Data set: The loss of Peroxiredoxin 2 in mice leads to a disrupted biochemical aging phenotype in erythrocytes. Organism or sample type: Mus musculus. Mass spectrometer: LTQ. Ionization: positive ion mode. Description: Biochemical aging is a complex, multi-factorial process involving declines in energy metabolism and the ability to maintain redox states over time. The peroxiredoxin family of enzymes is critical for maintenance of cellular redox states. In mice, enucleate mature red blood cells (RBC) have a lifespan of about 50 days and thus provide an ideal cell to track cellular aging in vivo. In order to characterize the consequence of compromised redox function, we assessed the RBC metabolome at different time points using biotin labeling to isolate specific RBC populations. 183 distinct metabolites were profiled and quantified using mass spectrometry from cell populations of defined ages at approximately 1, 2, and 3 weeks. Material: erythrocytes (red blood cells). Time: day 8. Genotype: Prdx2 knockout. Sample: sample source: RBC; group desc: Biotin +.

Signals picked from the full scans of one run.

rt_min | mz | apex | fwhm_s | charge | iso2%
0.64 | 530.6 | 1.4e5 | 4 | 1 | 23
0.64 | 358.7 | 1.3e5 | 3 | - | -
0.64 | 578.5 | 1.3e5 | 3 | - | -
0.64 | 510.6 | 1.1e5 | 3 | 1 | -
0.64 | 294.9 | 1.1e5 | 4 | 1 | 17
0.65 | 189.2 | 2.1e6 | 2 | 1 | -
0.65 | 175.0 | 7.9e5 | 4 | 1 | 7
0.65 | 104.1 | 1.6e6 | 1 | 1 | -
0.65 | 246.2 | 9.1e4 | 1 | - | -
0.66 | 106.1 | 5.0e5 | 1 | - | -
0.66 | 185.1 | 1.4e5 | 1 | - | -
0.66 | 133.1 | 1.3e5 | 2 | - | -
0.66 | 121.0 | 1.0e5 | 1 | - | -
0.66 | 137.0 | 8.9e4 | 9 | - | -
0.66 | 147.1 | 3.3e6 | 1 | 1 | 1
0.66 | 134.1 | 1.7e5 | 1 | - | -
0.67 | 210.1 | 4.8e5 | 2 | - | -
0.67 | 226.1 | 4.5e5 | 2 | - | -
0.67 | 397.0 | 1.8e5 | 3 | 1 | -
0.67 | 277.0 | 1.3e5 | 2 | 1 | -
0.67 | 120.1 | 1.2e5 | 2 | - | -
0.68 | 285.9 | 1.7e6 | 3 | 1 | 5
0.68 | 205.1 | 8.5e5 | 3 | 1 | -
0.68 | 258.1 | 4.3e5 | 2 | - | -
0.68 | 285.1 | 3.5e5 | 3 | - | -
0.68 | 204.2 | 1.6e5 | 3 | - | -
0.68 | 396.1 | 1.1e5 | 4 | - | -
0.68 | 339.1 | 3.0e5 | 2 | 1 | 6
0.68 | 356.1 | 2.8e5 | 2 | - | -
0.68 | 472.7 | 2.4e5 | 2 | 1 | -
0.68 | 162.2 | 1.6e5 | 2 | 1 | -
0.69 | 170.1 | 1.3e6 | 3 | 1 | 3
0.69 | 357.0 | 7.7e5 | 2 | 1 | 8
0.69 | 374.8 | 5.0e5 | 2 | 1 | 5
0.69 | 201.9 | 4.4e5 | 3 | 1 | -
0.69 | 152.1 | 3.5e5 | 3 | - | -
0.69 | 219.9 | 1.9e5 | 2 | 1 | -
0.69 | 373.9 | 1.8e5 | 3 | - | -
0.69 | 201.3 | 1.5e5 | 4 | - | -
0.69 | 187.2 | 1.2e5 | 3 | - | -
0.69 | 338.2 | 1.1e5 | 2 | - | -
0.70 | 118.1 | 6.7e5 | 3 | 1 | -
0.70 | 187.9 | 2.9e5 | 2 | - | -
0.70 | 176.1 | 2.1e5 | 3 | 1 | -
0.72 | 146.2 | 1.7e5 | 2 | - | -
0.73 | 132.1 | 6.3e5 | 2 | - | -
0.76 | 116.1 | 3.7e5 | 2 | - | -
0.76 | 162.1 | 9.3e4 | 2 | - | -
0.79 | 230.1 | 3.8e5 | 3 | 1 | 6
0.79 | 457.1 | 1.5e5 | 3 | 1 | -
0.84 | 335.1 | 1.2e5 | 2 | - | -
0.90 | 160.1 | 7.7e5 | 2 | 1 | -
1.02 | 118.1 | 2.2e5 | 2 | - | -
1.05 | 204.1 | 2.7e6 | 2 | 1 | 1
1.09 | 170.0 | 1.3e7 | 2 | 1 | 1
1.09 | 338.8 | 3.3e5 | 2 | 1 | 2
1.10 | 348.1 | 7.1e5 | 2 | 1 | 2
1.12 | 304.1 | 1.7e5 | 2 | - | -
1.13 | 153.1 | 3.5e7 | 2 | 1 | 4
1.13 | 304.7 | 9.6e5 | 2 | 1 | 11
1.13 | 338.0 | 4.4e5 | 2 | 1 | 10
1.13 | 150.1 | 6.2e5 | 2 | - | -
1.16 | 114.2 | 3.1e5 | 2 | 1 | -
1.16 | 308.1 | 1.1e7 | 2 | 1 | 6
1.16 | 614.8 | 6.0e5 | 1 | 1 | 16
1.16 | 921.7 | 1.8e5 | 1 | 1 | -
1.17 | 123.1 | 7.8e5 | 1 | - | -
1.17 | 137.1 | 7.2e5 | 2 | 1 | -
1.22 | 348.9 | 9.8e4 | 3 | 1 | -
1.24 | 664.0 | 2.1e6 | 2 | 1 | 6
1.24 | 332.7 | 3.5e5 | 2 | 1 | -
1.25 | 262.1 | 1.9e5 | 2 | 1 | -
1.26 | 202.1 | 1.3e5 | 2 | 1 | -
1.30 | 124.1 | 1.4e6 | 2 | 1 | 1
1.30 | 290.1 | 5.3e5 | 2 | 1 | 3
1.30 | 360.1 | 1.0e5 | 2 | 1 | -
1.30 | 129.1 | 9.1e4 | 3 | - | -
1.31 | 107.1 | 6.2e5 | 3 | 1 | -
1.31 | 138.8 | 3.9e5 | 3 | 1 | -
1.31 | 130.1 | 9.6e4 | 2 | - | -
1.34 | 370.9 | 9.9e4 | 3 | 1 | 12
1.35 | 307.2 | 1.8e7 | 2 | 1 | 1
1.35 | 186.1 | 1.2e7 | 2 | 1 | 1
1.35 | 613.2 | 6.3e6 | 2 | 1 | 14
1.35 | 185.2 | 5.4e5 | 3 | - | -
1.35 | 919.8 | 2.2e5 | 2 | - | -
1.35 | 371.2 | 9.0e4 | 3 | 1 | 13
1.35 | 704.9 | 8.9e4 | 2 | - | -
1.35 | 182.1 | 9.3e4 | 2 | - | -
1.46 | 132.1 | 1.5e5 | 2 | - | -
1.50 | 138.2 | 9.7e4 | 2 | - | -
1.50 | 195.0 | 9.5e4 | 11 | - | -
1.51 | 135.1 | 4.2e7 | 2 | 1 | 1
1.51 | 268.9 | 1.4e6 | 2 | 1 | 2
1.51 | 268.1 | 1.9e5 | 2 | - | -
1.51 | 528.8 | 1.0e5 | 2 | 1 | -
1.51 | 132.2 | 3.9e5 | 2 | 1 | -
1.54 | 126.1 | 1.5e5 | 2 | - | -
1.61 | 169.1 | 1.2e5 | 10 | - | -
1.64 | 182.1 | 1.2e5 | 2 | 1 | -
1.66 | 168.1 | 1.1e5 | 12 | - | -
1.85 | 174.1 | 2.8e7 | 2 | 1 | 1
1.85 | 346.9 | 1.1e6 | 2 | 1 | 3
1.86 | 173.3 | 1.4e6 | 2 | - | -
1.86 | 346.2 | 1.6e5 | 2 | - | -
1.86 | 172.2 | 1.2e5 | 2 | - | -
1.87 | 247.1 | 1.5e5 | 2 | 1 | -
1.88 | 166.1 | 2.2e5 | 2 | - | -
1.90 | 100.1 | 1.2e5 | 2 | - | -
1.94 | 212.0 | 1.3e5 | 8 | - | -
1.98 | 226.0 | 1.5e5 | 2 | 1 | -
2.00 | 195.9 | 1.6e5 | 64 | - | -
2.05 | 220.1 | 1.7e5 | 2 | 1 | -
2.18 | 129.1 | 1.8e5 | 2 | - | -
2.18 | 146.0 | 1.1e5 | 2 | - | -
2.22 | 419.0 | 8.3e5 | 2 | 1 | 6
2.22 | 210.1 | 2.0e7 | 2 | 1 | 2
2.22 | 418.9 | 1.1e6 | 3 | 1 | 4
2.22 | 418.2 | 2.3e5 | 2 | - | -
2.27 | 270.0 | 1.7e5 | 2 | 1 | -
2.31 | 130.2 | 9.9e5 | 8 | 1 | -
2.32 | 240.0 | 1.1e5 | 4 | 1 | -
2.37 | 124.1 | 1.0e5 | 45 | - | -
2.49 | 114.1 | 5.0e5 | 2 | 1 | -
2.50 | 314.1 | 1.7e5 | 2 | 1 | 5
2.58 | 197.0 | 3.3e5 | 2 | - | -
2.58 | 198.0 | 1.1e5 | 2 | - | -
2.60 | 170.1 | 9.8e5 | 2 | 1 | -
2.60 | 186.9 | 5.9e5 | 2 | 1 | -
2.60 | 191.1 | 3.3e5 | 2 | - | -
2.60 | 358.9 | 2.0e5 | 2 | - | -
2.60 | 336.8 | 1.4e5 | 3 | 1 | 13
2.60 | 359.9 | 1.1e5 | 2 | 1 | 7
2.60 | 192.1 | 1.1e5 | 2 | 1 | -
2.60 | 169.1 | 4.3e6 | 2 | - | -
2.60 | 186.0 | 2.4e6 | 2 | - | -
2.60 | 168.2 | 8.8e5 | 2 | - | -
2.60 | 336.9 | 1.6e5 | 3 | 1 | 11
2.62 | 185.1 | 9.8e6 | 2 | - | -
2.62 | 201.9 | 2.7e6 | 2 | 1 | -
2.62 | 368.8 | 2.4e6 | 2 | 1 | 4
2.62 | 385.7 | 6.6e5 | 2 | 1 | 4
2.62 | 207.1 | 4.4e5 | 2 | 1 | -
2.62 | 390.9 | 3.7e5 | 2 | 1 | 8
2.62 | 458.1 | 1.5e5 | 3 | - | -
2.62 | 384.2 | 1.2e5 | 1 | - | -
2.63 | 201.3 | 1.0e6 | 2 | - | -
2.63 | 385.5 | 3.6e5 | 2 | 1 | 7
2.64 | 384.9 | 1.1e5 | 2 | - | -
2.64 | 457.1 | 3.6e5 | 3 | - | -
2.69 | 195.9 | 1.7e5 | 6 | - | -
2.69 | 358.2 | 1.3e5 | 1 | 1 | 7
2.71 | 396.1 | 9.0e4 | 30 | - | -
2.74 | 200.1 | 5.7e7 | 2 | 1 | 30
2.74 | 398.7 | 1.3e6 | 2 | - | -
2.74 | 399.9 | 5.7e5 | 2 | - | -
2.74 | 593.5 | 2.1e5 | 2 | 1 | -
2.75 | 400.7 | 8.0e5 | 2 | 1 | 27
2.75 | 398.1 | 2.6e5 | 2 | - | -
2.75 | 594.0 | 1.4e5 | 3 | 1 | 22
2.75 | 259.8 | 9.8e4 | 2 | 1 | -
2.80 | 186.0 | 1.0e5 | 48 | - | -
2.80 | 195.1 | 9.9e4 | 12 | - | -
2.83 | 124.1 | 9.7e4 | 25 | - | -
2.86 | 402.2 | 1.3e5 | 2 | 1 | 6
2.95 | 244.0 | 1.1e7 | 2 | 1 | -
2.95 | 246.0 | 9.9e6 | 2 | 1 | 1
2.95 | 488.5 | 2.1e5 | 2 | 1 | -
2.95 | 486.6 | 1.5e5 | 2 | - | -
2.95 | 490.6 | 1.2e5 | 2 | 1 | -
2.99 | 197.0 | 1.9e5 | 2 | - | -
2.99 | 195.9 | 2.2e5 | 5 | - | -
3.11 | 299.1 | 6.8e5 | 2 | 1 | 11
3.18 | 234.0 | 3.9e6 | 2 | 1 | 2
3.18 | 217.1 | 1.2e6 | 2 | 1 | -
3.18 | 239.1 | 4.4e5 | 2 | 1 | -
3.18 | 454.8 | 2.4e5 | 2 | 1 | 5
3.18 | 139.1 | 1.7e5 | 3 | 1 | -
3.24 | 442.0 | 9.1e4 | 2 | 1 | 17
3.26 | 327.1 | 3.5e5 | 2 | 1 | 12
3.40 | 151.1 | 1.7e6 | 2 | 1 | -
3.40 | 173.0 | 1.2e5 | 4 | - | -
3.54 | 166.1 | 1.2e5 | 2 | - | -
3.55 | 199.0 | 4.4e6 | 3 | 1 | 2
3.55 | 182.2 | 2.2e6 | 2 | 1 | 3
3.55 | 204.1 | 4.9e5 | 3 | 1 | -
3.55 | 445.9 | 1.5e5 | 3 | - | -
3.55 | 315.2 | 1.0e5 | 4 | - | -
3.55 | 383.9 | 9.1e4 | 2 | 1 | -
3.56 | 198.0 | 1.5e7 | 3 | - | -
3.56 | 181.1 | 7.6e6 | 2 | - | -
3.56 | 203.1 | 1.5e6 | 2 | - | -
3.56 | 135.1 | 8.4e5 | 5 | - | -
3.56 | 377.6 | 7.4e5 | 2 | 1 | 10
3.56 | 360.7 | 5.0e5 | 2 | 1 | -
3.56 | 136.2 | 2.3e5 | 4 | - | -
3.56 | 382.8 | 1.8e5 | 2 | - | -
3.56 | 315.0 | 1.3e5 | 2 | 1 | 14
3.56 | 417.3 | 1.0e5 | 5 | - | -
3.56 | 579.0 | 1.0e5 | 2 | - | -
